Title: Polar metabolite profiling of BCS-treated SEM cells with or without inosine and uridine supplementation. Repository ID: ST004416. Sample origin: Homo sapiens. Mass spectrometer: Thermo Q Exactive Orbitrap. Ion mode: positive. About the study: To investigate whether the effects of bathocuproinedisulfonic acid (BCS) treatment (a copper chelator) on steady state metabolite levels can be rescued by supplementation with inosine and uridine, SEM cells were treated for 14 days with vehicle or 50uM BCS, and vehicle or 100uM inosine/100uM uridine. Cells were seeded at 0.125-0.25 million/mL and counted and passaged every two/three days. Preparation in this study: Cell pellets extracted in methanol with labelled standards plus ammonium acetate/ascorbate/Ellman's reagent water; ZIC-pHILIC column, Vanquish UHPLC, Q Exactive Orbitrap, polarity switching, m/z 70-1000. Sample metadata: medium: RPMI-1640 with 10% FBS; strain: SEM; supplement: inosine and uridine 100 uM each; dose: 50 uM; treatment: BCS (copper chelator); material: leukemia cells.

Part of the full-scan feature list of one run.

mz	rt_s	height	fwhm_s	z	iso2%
184.141	521	1.4e6	33	-	-
84.044	522	7.6e6	20	-	-
505.069	524	7.0e7	17	1	8
508.073	524	1.6e7	17	1	8
133.061	525	2.8e6	18	-	-
306.075	525	2.8e6	17	1	6
176.103	525	2.8e6	16	-	-
98.984	525	2.0e6	23	-	-
102.055	526	4.5e6	20	-	-
159.076	526	2.9e6	16	1	-
527.051	526	1.7e6	21	1	11
173.021	527	6.8e6	7	1	-
184.066	527	2.7e6	18	-	-
98.984	527	2.7e6	8	-	-
263.087	528	4.7e6	18	1	-
140.011	528	8.1e5	14	-	-
139.055	529	2.0e6	20	-	-
134.045	531	1.9e6	21	-	-
125.000	532	1.4e6	31	-	-
419.081	533	1.7e6	17	1	-
195.003	533	1.5e6	16	-	-
410.073	533	1.3e6	32	-	-
130.159	535	1.9e6	17	-	-
459.074	535	1.3e6	15	1	-
437.092	535	8.9e5	30	1	-
250.092	536	1.5e6	17	1	-
165.087	537	1.6e6	7	-	-
394.078	537	9.4e5	5	-	-
368.081	537	9.2e5	7	-	-
131.118	537	8.9e5	18	-	-
262.050	540	5.8e6	40	1	4
245.113	541	1.2e6	17	1	-
269.099	541	1.1e6	198	-	-
428.036	547	4.7e6	25	1	-
608.088	548	5.3e6	15	1	5
165.087	548	3.2e6	5	-	-
130.159	548	2.4e6	15	-	-
120.065	548	2.1e6	31	-	-
116.071	548	1.8e6	5	-	-
249.108	548	1.0e6	5	-	-
324.092	548	1.0e6	28	-	-
630.069	548	9.2e5	17	1	-
185.092	548	8.3e5	5	-	-
204.086	550	3.2e6	16	1	-
138.055	550	1.4e6	17	1	-
166.071	552	2.3e7	18	1	1
130.159	554	2.3e6	12	-	-
365.068	557	3.6e6	27	-	-
360.113	557	1.9e6	24	1	-
231.097	557	1.4e6	21	1	-
224.076	557	1.3e6	31	1	-
275.087	557	1.3e6	21	1	-
191.066	557	9.1e5	25	-	-
131.034	558	9.0e5	21	-	-
293.097	559	1.0e7	17	1	2
210.061	561	1.2e7	20	1	2
192.050	561	1.1e7	21	1	2
233.026	561	8.8e6	17	1	2
174.040	561	3.6e6	23	1	-
338.341	561	2.2e6	179	1	-
228.071	561	1.0e6	14	-	-
428.083	561	8.3e5	20	1	-
249.045	564	1.3e6	15	-	-
248.076	565	1.3e6	13	1	-
102.055	566	2.5e6	41	-	-
112.039	566	8.4e5	69	-	-
230.066	567	1.4e6	45	-	-
231.011	569	8.0e6	14	1	2
363.053	569	1.4e6	37	1	-
226.055	569	1.2e6	9	-	-
358.097	569	9.7e5	35	1	-
165.087	571	3.1e6	3	-	-
263.123	571	2.2e6	17	1	-
278.086	571	1.3e6	28	-	-
165.087	577	7.4e6	5	-	-
278.086	577	2.9e6	5	-	-
321.092	577	2.8e6	8	-	-
130.159	577	2.6e6	135	1	-
231.097	577	2.1e6	5	-	-
428.083	577	2.1e6	5	-	-
226.180	577	1.9e6	231	1	-
407.042	577	1.4e6	14	-	-
296.097	577	1.4e6	5	-	-
319.076	577	1.3e6	8	-	-
239.066	577	1.2e6	6	-	-
322.076	577	1.2e6	5	-	-
232.081	577	1.2e6	5	-	-
324.092	577	1.1e6	5	-	-
257.076	577	1.0e6	7	-	-
244.190	577	1.0e6	238	-	-
185.092	577	9.6e5	6	-	-
461.358	577	8.8e5	87	1	-
365.082	577	8.2e5	22	-	-
399.250	577	8.2e5	190	-	-
165.087	584	1.1e7	5	-	-
231.097	584	3.1e6	5	-	-
278.086	584	2.9e6	5	-	-
321.092	584	2.6e6	3	-	-
104.107	584	2.3e6	31	-	-
324.092	584	1.7e6	5	-	-
